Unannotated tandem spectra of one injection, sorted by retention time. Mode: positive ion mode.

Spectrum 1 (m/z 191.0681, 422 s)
- 57.020 36
- 84.959 92
- 86.964 11
- 86.993 25
- 103.032 41
- 103.066 3
- 103.996 52
- 104.037 3
- 114.986 28
- 123.076 51
- 123.105 4
- 123.136 2
- 127.003 68
- 127.060 2
- 128.943 34
- 137.904 34
- 139.048 5
- 142.981 19
- 154.971 12
- 161.037 44
- 172.934 100
- 172.976 2
- 173.006 51
- 173.116 3
- 191.065 38

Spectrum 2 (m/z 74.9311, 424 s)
- 65.977 12
- 72.971 3
- 74.931 100

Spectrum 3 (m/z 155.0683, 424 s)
- 56.965 3
- 75.002 16
- 77.000 8
- 78.924 3
- 80.990 4
- 84.960 16
- 87.959 3
- 90.903 11
- 90.979 6
- 92.994 12
- 94.971 4
- 95.008 100
- 95.060 1
- 106.953 8
- 107.027 8
- 120.957 5
- 122.875 4
- 122.930 2
- 123.003 18
- 124.967 15
- 130.964 7
- 136.930 1
- 137.061 1

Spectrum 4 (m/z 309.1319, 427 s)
- 71.068 6
- 86.098 10
- 95.084 1
- 111.003 2
- 125.022 14
- 146.997 4
- 189.010 4
- 190.091 6
- 198.890 5
- 200.024 5
- 204.951 2
- 207.100 20
- 219.142 4
- 221.113 11
- 224.910 1
- 226.962 5
- 231.874 8
- 247.129 2
- 249.038 2
- 251.090 4
- 258.915 2
- 258.942 3
- 258.974 5
- 271.865 8
- 272.893 2
- 290.908 3
- 291.116 3
- 309.132 100

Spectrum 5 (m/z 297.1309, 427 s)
- 123.083 18
- 124.010 19
- 125.022 21
- 145.042 15
- 159.033 16
- 162.023 18
- 178.059 10
- 182.933 13
- 195.083 12
- 195.099 22
- 216.874 24
- 217.076 9
- 217.998 9
- 218.895 18
- 221.060 12
- 223.059 13
- 223.092 14
- 233.086 12
- 233.115 11
- 234.926 8
- 246.903 16
- 246.955 28
- 251.025 8
- 254.822 16
- 261.931 8
- 278.913 12
- 279.130 31
- 297.129 100

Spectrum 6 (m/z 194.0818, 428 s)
- 76.039 25
- 84.956 2
- 149.906 3
- 161.912 7
- 161.941 1
- 161.982 1
- 176.141 16
- 194.083 100

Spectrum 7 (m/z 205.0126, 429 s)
- 125.026 3
- 142.978 4
- 154.976 7
- 160.893 9
- 172.940 4
- 172.987 45
- 173.209 2
- 187.002 100
- 187.050 2
- 195.909 7
- 196.937 7
- 205.012 82

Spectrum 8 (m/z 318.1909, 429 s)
- 91.055 92
- 102.054 62
- 102.126 58
- 130.026 46
- 139.034 42
- 140.918 43
- 153.089 71
- 176.115 38
- 195.875 45
- 204.161 58
- 207.904 66
- 224.906 77
- 228.101 43
- 231.979 96
- 235.987 39
- 238.978 63
- 244.971 47
- 250.911 42
- 254.919 42
- 255.057 53
- 255.931 75
- 263.925 37
- 265.923 35
- 268.915 100
- 271.822 50
- 280.946 70
- 281.898 54
- 318.191 37

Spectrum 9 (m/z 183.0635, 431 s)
- 56.049 6
- 59.006 8
- 75.001 8
- 84.959 36
- 95.083 10
- 99.045 12
- 100.953 9
- 103.014 5
- 106.968 5
- 108.959 7
- 118.921 65
- 119.011 8
- 123.084 6
- 132.902 6
- 132.954 9
- 132.978 14
- 133.026 49
- 134.947 9
- 136.929 100
- 138.911 7
- 138.934 5
- 150.911 11
- 150.947 7
- 151.033 13
- 155.919 6
- 164.902 14
- 165.013 8
- 165.049 6

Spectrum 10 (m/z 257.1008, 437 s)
- 54.006 2
- 114.092 5
- 126.969 1
- 137.092 3
- 139.073 10
- 159.015 7
- 159.138 3
- 160.940 4
- 174.882 4
- 174.961 1
- 176.897 4
- 179.869 9
- 182.905 3
- 192.926 2
- 195.006 5
- 199.003 11
- 201.885 7
- 206.892 9
- 206.908 5
- 214.032 1
- 220.884 6
- 220.949 1
- 221.044 4
- 239.067 2
- 257.101 100

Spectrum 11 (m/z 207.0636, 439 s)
- 84.960 100
- 84.992 2
- 132.986 12
- 134.916 18
- 144.937 7
- 145.026 23
- 154.132 29
- 157.061 13
- 162.952 7
- 174.962 23
- 189.054 67
- 189.145 74
- 189.193 3
- 200.885 11
- 207.061 47

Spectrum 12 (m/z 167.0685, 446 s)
- 58.943 13
- 72.989 7
- 74.930 20
- 84.958 69
- 88.953 75
- 91.008 8
- 91.054 17
- 102.942 20
- 105.011 46
- 106.974 66
- 107.027 6
- 107.083 15
- 116.935 9
- 116.989 5
- 118.947 9
- 118.973 7
- 120.953 100
- 121.032 16
- 121.082 5
- 122.949 4
- 124.960 18
- 127.924 9
- 135.020 20
- 136.985 60
- 137.015 5
- 138.962 31
- 148.961 27
- 149.026 13

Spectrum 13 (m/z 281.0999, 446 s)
- 84.961 22
- 110.937 24
- 123.042 33
- 136.928 7
- 157.891 8
- 161.059 14
- 165.053 24
- 168.909 27
- 181.048 7
- 188.942 15
- 197.042 11
- 198.930 78
- 209.079 8
- 212.948 57
- 216.941 44
- 222.081 6
- 223.062 35
- 223.094 55
- 226.959 18
- 230.914 21
- 230.957 57
- 231.012 16
- 231.901 14
- 244.973 14
- 248.826 10
- 251.910 23
- 262.855 27
- 281.099 100

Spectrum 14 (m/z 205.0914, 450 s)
- 56.966 10
- 73.010 23
- 84.958 10
- 87.009 5
- 95.027 12
- 100.989 38
- 115.004 10
- 124.964 39
- 127.062 2
- 128.985 4
- 130.890 9
- 138.983 7
- 139.052 6
- 145.017 39
- 154.974 62
- 160.101 17
- 160.901 3
- 161.065 26
- 172.040 4
- 172.985 32
- 174.070 6
- 183.077 46
- 183.145 2
- 186.914 9
- 187.027 14
- 189.044 57
- 190.047 6
- 205.093 100

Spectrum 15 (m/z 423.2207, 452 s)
- 84.956 2
- 95.084 1
- 148.058 4
- 148.070 1
- 182.083 2
- 189.041 3
- 215.061 2
- 233.066 2
- 253.091 3
- 261.016 2
- 271.058 4
- 277.099 5
- 290.039 4
- 317.901 2
- 321.123 9
- 324.883 1
- 335.142 2
- 338.847 1
- 346.815 1
- 365.145 2
- 369.830 3
- 386.787 2
- 389.827 1
- 391.194 54
- 404.816 2
- 405.166 5
- 406.194 1
- 423.219 100

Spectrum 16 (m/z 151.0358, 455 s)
- 60.992 1
- 80.921 1
- 84.958 5
- 85.921 1
- 86.964 2
- 88.979 1
- 88.997 3
- 103.013 2
- 116.986 2
- 118.983 18
- 119.007 7
- 120.988 3
- 122.928 4
- 122.943 3
- 122.958 4
- 132.950 8
- 132.974 1
- 133.026 28
- 133.063 7
- 133.085 1
- 134.941 1
- 134.994 4
- 141.978 4
- 151.036 100

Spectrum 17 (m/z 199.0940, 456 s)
- 58.961 11
- 67.055 68
- 67.092 7
- 73.043 25
- 84.959 100
- 85.962 44
- 117.017 10
- 120.953 37
- 122.972 52
- 124.939 20
- 130.954 4
- 134.940 21
- 135.019 49
- 136.983 46
- 137.036 36
- 137.049 12
- 140.948 18
- 150.964 87
- 151.043 47
- 151.072 4
- 152.904 10
- 153.024 43
- 154.949 28
- 166.938 43
- 168.980 19
- 180.976 49
- 181.014 66
- 199.093 80

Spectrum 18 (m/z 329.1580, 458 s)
- 69.008 15
- 83.083 24
- 95.044 17
- 123.042 54
- 125.025 19
- 137.052 12
- 181.016 10
- 183.062 15
- 193.081 22
- 195.097 32
- 197.078 100
- 221.103 28
- 226.985 50
- 239.907 42
- 241.108 14
- 248.913 10
- 258.875 12
- 264.971 15
- 265.075 10
- 268.898 24
- 273.932 21
- 278.896 23
- 279.859 12
- 282.888 11
- 284.095 13
- 286.196 19
- 292.921 16
- 296.973 25

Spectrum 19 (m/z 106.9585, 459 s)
- 55.946 7
- 59.007 46
- 60.985 10
- 74.931 41
- 75.003 100
- 75.036 2
- 75.048 2
- 76.927 3
- 77.016 7
- 88.075 5
- 88.953 8
- 89.020 24
- 90.996 3
- 100.954 2

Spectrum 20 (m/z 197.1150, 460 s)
- 98.983 7
- 121.933 2
- 132.894 2
- 150.952 6
- 150.968 3
- 152.930 4
- 164.934 4
- 164.968 15
- 168.924 5
- 177.034 2
- 179.025 3
- 179.100 1
- 197.116 100

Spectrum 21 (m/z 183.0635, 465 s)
- 67.055 4
- 77.036 11
- 84.959 40
- 86.957 12
- 90.994 21
- 95.008 11
- 99.021 3
- 101.951 13
- 102.947 16
- 103.015 36
- 118.919 55
- 120.948 9
- 120.986 15
- 120.998 6
- 124.959 5
- 127.007 12
- 132.904 10
- 132.982 24
- 133.027 66
- 134.921 24
- 136.930 100
- 138.915 54
- 147.037 20
- 154.898 12
- 164.904 11
- 164.919 9
- 164.957 13
- 165.013 6

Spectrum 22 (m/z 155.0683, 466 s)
- 58.955 3
- 62.981 5
- 64.996 7
- 67.049 7
- 74.932 7
- 75.000 1
- 76.997 27
- 80.996 2
- 90.903 11
- 90.981 20
- 91.005 2
- 92.992 24
- 95.009 100
- 95.044 3
- 95.060 1
- 102.995 3
- 104.941 2
- 106.956 20
- 109.021 9
- 110.057 3
- 118.921 5
- 122.929 8
- 122.953 5
- 123.002 12
- 124.964 17
- 128.921 6
- 128.962 6
- 136.930 16

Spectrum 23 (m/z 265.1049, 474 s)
- 98.973 4
- 204.976 7
- 206.864 2
- 226.895 1
- 227.854 5
- 230.911 2
- 232.847 5
- 232.891 5
- 232.974 10
- 233.060 2
- 233.911 3
- 237.080 2
- 246.909 5
- 246.946 9
- 246.969 6
- 247.022 2
- 247.754 2
- 247.905 1
- 248.902 7
- 265.105 100

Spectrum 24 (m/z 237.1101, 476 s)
- 84.960 8
- 131.121 2
- 143.030 6
- 148.955 4
- 160.896 3
- 160.990 36
- 162.948 5
- 172.939 7
- 172.985 7
- 173.957 7
- 176.968 9
- 187.043 2
- 190.852 3
- 190.941 8
- 191.021 8
- 191.102 6
- 192.864 3
- 192.937 13
- 204.859 3
- 204.886 21
- 204.960 8
- 204.982 100
- 205.083 5
- 218.935 7
- 218.997 8
- 220.167 4
- 221.044 10
- 237.109 10

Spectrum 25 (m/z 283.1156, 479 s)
- 84.959 42
- 84.988 2
- 144.982 9
- 149.055 29
- 158.978 10
- 160.989 13
- 165.011 6
- 183.116 16
- 200.920 14
- 202.906 15
- 204.906 3
- 204.981 100
- 205.839 2
- 209.075 50
- 214.888 12
- 227.063 13
- 229.926 8
- 229.956 12
- 231.019 12
- 237.110 14
- 238.955 6
- 246.994 8
- 250.912 15
- 264.869 9
- 265.099 3
- 265.141 4
- 266.807 9
- 283.113 47

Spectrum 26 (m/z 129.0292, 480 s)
- 52.950 2
- 55.054 4
- 56.943 16
- 56.964 3
- 67.908 2
- 68.981 30
- 72.935 4
- 74.931 7
- 76.995 13
- 79.001 4
- 79.013 8
- 82.996 4
- 83.010 3
- 84.959 26
- 85.014 12
- 97.004 100
- 97.876 1
- 100.929 2
- 100.953 5
- 109.024 1
- 116.932 2

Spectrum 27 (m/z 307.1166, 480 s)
- 80.949 4
- 111.076 15
- 136.931 8
- 144.986 6
- 158.908 8
- 181.133 9
- 190.038 10
- 196.857 4
- 204.900 8
- 210.932 3
- 211.057 5
- 224.992 5
- 227.859 6
- 229.886 11
- 231.882 12
- 233.036 5
- 233.083 7
- 236.934 3
- 238.929 4
- 243.028 5
- 250.924 3
- 256.927 9
- 268.924 5
- 274.133 4
- 275.015 7
- 289.851 6
- 289.867 8
- 307.116 100

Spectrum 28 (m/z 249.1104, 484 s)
- 55.932 13
- 112.982 10
- 124.987 26
- 145.012 27
- 157.991 13
- 159.014 15
- 175.886 13
- 180.980 10
- 181.985 12
- 182.913 42
- 184.918 30
- 184.943 10
- 185.026 12
- 185.050 16
- 188.942 16
- 191.039 11
- 191.065 13
- 191.084 33
- 194.907 35
- 196.084 44
- 198.933 91
- 198.986 34
- 202.919 28
- 204.138 20
- 212.947 100
- 216.943 17
- 218.923 38
- 249.110 84

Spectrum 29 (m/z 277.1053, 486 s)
- 84.961 23
- 85.062 5
- 104.991 12
- 124.990 6
- 153.090 6
- 171.099 9
- 184.134 10
- 198.894 25
- 198.940 8
- 200.949 5
- 204.885 7
- 212.944 15
- 213.875 5
- 216.958 14
- 224.909 12
- 226.905 17
- 226.923 10
- 230.941 6
- 231.101 11
- 232.896 15
- 235.887 4
- 240.873 7
- 244.895 14
- 244.919 13
- 258.880 5
- 258.947 5
- 259.949 7
- 277.106 100

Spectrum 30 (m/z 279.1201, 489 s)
- 80.949 37
- 113.042 17
- 132.983 16
- 140.914 21
- 140.962 24
- 149.059 20
- 151.004 24
- 170.923 58
- 170.937 33
- 180.895 16
- 183.014 21
- 191.074 16
- 191.101 39
- 201.026 26
- 208.929 27
- 214.914 19
- 214.943 26
- 216.891 27
- 217.125 20
- 226.005 17
- 228.966 28
- 233.910 21
- 242.970 14
- 246.872 21
- 260.911 19
- 260.942 15
- 262.910 12
- 279.119 100

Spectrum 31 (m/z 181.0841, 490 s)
- 63.000 2
- 72.985 2
- 73.027 4
- 76.997 1
- 84.960 100
- 85.010 1
- 88.951 1
- 93.012 13
- 113.094 1
- 116.930 3
- 116.976 5
- 118.944 8
- 120.986 4
- 123.907 1
- 126.968 5
- 132.106 2
- 133.006 3
- 134.943 22
- 136.074 3
- 136.930 8
- 144.927 5
- 145.002 6
- 150.999 5
- 162.023 8
- 163.014 3
- 166.870 1

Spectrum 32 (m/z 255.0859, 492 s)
- 194.929 1
- 194.999 2
- 195.065 7
- 197.120 3
- 204.888 18
- 208.914 3
- 208.964 6
- 216.941 2
- 222.858 6
- 222.907 5
- 222.931 9
- 222.960 8
- 223.002 10
- 223.076 6
- 228.892 10
- 229.935 1
- 236.892 6
- 237.020 11
- 237.105 4
- 255.083 100

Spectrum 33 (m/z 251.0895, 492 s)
- 83.049 2
- 98.974 6
- 105.048 2
- 123.082 3
- 136.069 1
- 144.995 3
- 175.058 2
- 219.013 1
- 232.941 4
- 232.992 3
- 233.020 2
- 251.090 100

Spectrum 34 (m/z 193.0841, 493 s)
- 56.963 13
- 58.064 39
- 70.064 17
- 76.930 16
- 80.940 10
- 84.960 57
- 97.014 22
- 114.986 18
- 116.961 6
- 116.980 7
- 117.838 3
- 118.958 11
- 122.929 24
- 129.002 3
- 131.011 100
- 132.906 25
- 132.966 2
- 142.948 4
- 149.082 8
- 151.914 41
- 151.955 3
- 151.973 2
- 161.019 31
- 165.086 15
- 174.961 28
- 174.989 18

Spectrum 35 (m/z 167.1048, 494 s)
- 58.944 28
- 74.928 17
- 84.960 95
- 84.992 3
- 87.017 12
- 88.953 100
- 89.004 2
- 98.942 1
- 102.929 7
- 102.995 8
- 104.948 4
- 104.987 3
- 105.008 11
- 105.940 1
- 106.976 12
- 116.932 16
- 117.074 4
- 120.951 48
- 121.097 8
- 126.973 18
- 127.019 1
- 132.938 14
- 136.982 16
- 137.042 9
- 152.978 6

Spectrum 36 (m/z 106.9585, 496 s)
- 56.965 4
- 59.007 53
- 60.987 5
- 63.001 10
- 74.931 47
- 75.002 100
- 75.048 2
- 77.003 6
- 77.017 22
- 78.987 3
- 84.962 1
- 88.954 15
- 88.974 1
- 89.018 24
- 98.973 4

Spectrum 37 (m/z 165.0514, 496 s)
- 56.942 28
- 56.966 7
- 68.981 17
- 73.000 17
- 75.001 6
- 84.959 6
- 86.952 35
- 88.969 100
- 95.081 4
- 100.932 46
- 101.006 6
- 103.015 39
- 104.000 3
- 104.993 6
- 105.068 3
- 116.993 8
- 117.030 13
- 119.007 3
- 129.027 5
- 130.943 16
- 132.902 8
- 132.959 11
- 132.989 5
- 133.027 17
- 146.961 25
- 147.005 13
- 147.042 25
- 161.939 4

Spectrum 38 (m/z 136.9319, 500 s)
- 76.927 13
- 76.953 1
- 81.963 5
- 101.009 9
- 101.956 12
- 104.888 3
- 105.009 6
- 108.936 7
- 118.989 14
- 119.009 12
- 136.931 100

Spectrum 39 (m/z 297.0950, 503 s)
- 79.053 16
- 84.082 7
- 84.959 14
- 99.077 12
- 125.022 6
- 136.926 7
- 141.056 12
- 149.060 18
- 167.994 14
- 191.064 11
- 194.872 7
- 204.890 9
- 209.064 10
- 209.130 11
- 214.935 13
- 235.126 8
- 235.164 10
- 235.937 10
- 237.075 100
- 246.897 12
- 246.971 11
- 246.991 6
- 251.019 17
- 265.045 5
- 268.090 11
- 278.909 16
- 287.687 13
- 297.093 33

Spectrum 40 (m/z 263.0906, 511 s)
- 84.044 7
- 84.959 100
- 87.041 14
- 98.976 25
- 128.962 40
- 135.078 11
- 152.944 25
- 154.966 21
- 170.944 54
- 182.939 24
- 188.947 42
- 190.176 3
- 195.069 19
- 198.936 67
- 208.930 53
- 213.912 36
- 219.096 27
- 226.958 64
- 227.198 4
- 230.885 12
- 231.090 5
- 244.941 20
- 244.965 15
- 246.186 42

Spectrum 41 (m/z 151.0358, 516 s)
- 55.015 2
- 56.944 8
- 61.927 3
- 73.002 12
- 84.958 16
- 86.953 7
- 86.966 13
- 88.959 5
- 88.974 3
- 88.999 30
- 90.904 5
- 90.995 7
- 91.044 2
- 93.012 2
- 100.954 6
- 101.007 7
- 103.015 100
- 103.129 2
- 106.980 2
- 109.061 9
- 118.975 7
- 119.011 14
- 121.011 8
- 122.948 3
- 133.027 19
- 134.914 6
- 136.095 4
- 144.090 4

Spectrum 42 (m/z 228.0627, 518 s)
- 67.016 16
- 72.045 71
- 84.960 100
- 112.048 58
- 112.078 6
- 122.108 40
- 122.136 3
- 133.095 14
- 133.150 12
- 147.925 89
- 148.957 29
- 149.988 34
- 150.912 21
- 152.092 16
- 154.893 22
- 160.078 88
- 163.916 4
- 165.871 23
- 165.938 53
- 165.979 48
- 177.906 33
- 177.935 80
- 177.962 15
- 186.921 24
- 190.852 39
- 200.950 97

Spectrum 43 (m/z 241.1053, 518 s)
- 84.959 34
- 107.084 13
- 127.003 18
- 127.050 1
- 132.873 3
- 132.906 16
- 148.121 4
- 155.070 29
- 155.125 1
- 160.935 3
- 172.933 10
- 176.990 32
- 180.974 9
- 181.936 2
- 190.942 33
- 191.006 14
- 192.993 10
- 194.034 4
- 195.032 15
- 199.891 25
- 204.893 9
- 204.943 8
- 204.978 6
- 206.969 7
- 208.908 4
- 222.866 11
- 222.981 13
- 241.107 100

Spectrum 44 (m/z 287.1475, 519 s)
- 86.905 10
- 118.942 4
- 137.056 8
- 143.017 8
- 149.025 11
- 160.989 5
- 176.879 6
- 180.007 3
- 186.087 4
- 194.882 3
- 199.092 6
- 204.976 7
- 209.120 3
- 210.998 9
- 222.918 7
- 223.079 8
- 223.250 3
- 236.930 18
- 240.922 5
- 243.129 5
- 248.916 8
- 250.909 33
- 252.164 3
- 255.023 16
- 255.114 3
- 266.916 8
- 268.917 10
- 287.147 100

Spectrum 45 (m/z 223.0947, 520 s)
- 59.047 33
- 74.941 5
- 82.950 78
- 82.988 2
- 84.959 22
- 88.951 19
- 103.013 38
- 107.084 20
- 107.103 3
- 125.095 12
- 128.942 43
- 130.966 31
- 135.063 54
- 161.037 97
- 161.085 4
- 163.074 35
- 172.844 8
- 172.931 100
- 172.959 39
- 174.938 24
- 186.975 65
- 190.904 41
- 190.967 19
- 191.001 22
- 195.004 49
- 204.884 15
- 204.984 69
- 217.278 13

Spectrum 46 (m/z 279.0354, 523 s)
- 65.036 14
- 71.087 24
- 111.003 7
- 121.025 5
- 142.947 21
- 145.017 31
- 149.023 49
- 149.189 12
- 169.076 16
- 170.930 5
- 172.855 11
- 173.093 12
- 174.084 5
- 193.048 8
- 212.936 12
- 214.917 28
- 214.943 26
- 214.958 17
- 226.899 27
- 232.949 14
- 232.997 6
- 233.030 100
- 235.007 16
- 242.839 24
- 242.935 6
- 246.978 23
- 260.951 20
- 279.035 15

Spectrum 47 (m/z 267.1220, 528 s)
- 55.052 30
- 84.960 26
- 127.078 47
- 136.930 66
- 142.982 21
- 152.059 31
- 160.836 20
- 180.045 24
- 186.983 15
- 190.945 92
- 192.977 36
- 199.908 75
- 202.924 11
- 202.954 26
- 206.984 24
- 207.059 18
- 208.924 25
- 212.924 51
- 216.942 100
- 216.976 62
- 220.892 22
- 230.909 13
- 230.955 48
- 234.986 22
- 235.012 15
- 239.057 33
- 248.946 16
- 267.120 74

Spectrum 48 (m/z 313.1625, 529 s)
- 64.977 6
- 70.999 6
- 71.087 8
- 82.994 6
- 121.102 6
- 123.042 11
- 126.089 6
- 137.059 17
- 165.054 9
- 179.105 12
- 181.083 100
- 183.062 35
- 206.955 5
- 208.883 10
- 209.081 6
- 214.988 4
- 224.963 8
- 235.894 6
- 248.917 13
- 250.908 9
- 262.826 7
- 262.935 11
- 280.909 6
- 281.105 14
- 290.106 9
- 294.918 7
- 295.148 4
- 313.160 32

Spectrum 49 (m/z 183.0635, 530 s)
- 84.087 23
- 84.956 5
- 95.084 12
- 100.953 8
- 102.970 18
- 102.980 6
- 103.012 14
- 108.053 9
- 108.963 36
- 113.155 5
- 118.921 43
- 118.963 51
- 118.987 5
- 120.936 49
- 121.033 18
- 133.026 9
- 136.932 100
- 137.101 4
- 146.957 16
- 147.038 8
- 150.913 11
- 150.985 6
- 151.024 23
- 164.930 17
- 164.961 36
- 165.018 16
- 169.977 12
- 176.915 12

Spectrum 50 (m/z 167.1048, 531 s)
- 58.961 22
- 72.984 9
- 74.931 14
- 76.955 23
- 84.960 54
- 85.066 23
- 86.934 13
- 86.947 10
- 88.953 100
- 90.968 7
- 102.935 13
- 102.997 9
- 104.966 10
- 105.009 44
- 106.973 76
- 107.029 20
- 107.052 12
- 118.010 28
- 119.009 9
- 120.954 46
- 134.942 33
- 135.022 31
- 135.912 13
- 136.983 24
- 137.101 12
- 138.964 34
- 142.068 10
- 148.964 9

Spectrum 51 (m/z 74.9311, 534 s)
- 56.943 2
- 65.977 7
- 66.252 2
- 74.932 100

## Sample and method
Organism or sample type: Mus musculus
Instrument: 6545 Q-TOF LC/MS
Extract: chloroform-methanol-water (1:3:1)
Material: bronchoalveolar lavage fluid
Latitude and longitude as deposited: 40.00 N, 83.02 W
Treatment: ARDS, engineered EVs (IL4)
Health: ARDS
Dataset: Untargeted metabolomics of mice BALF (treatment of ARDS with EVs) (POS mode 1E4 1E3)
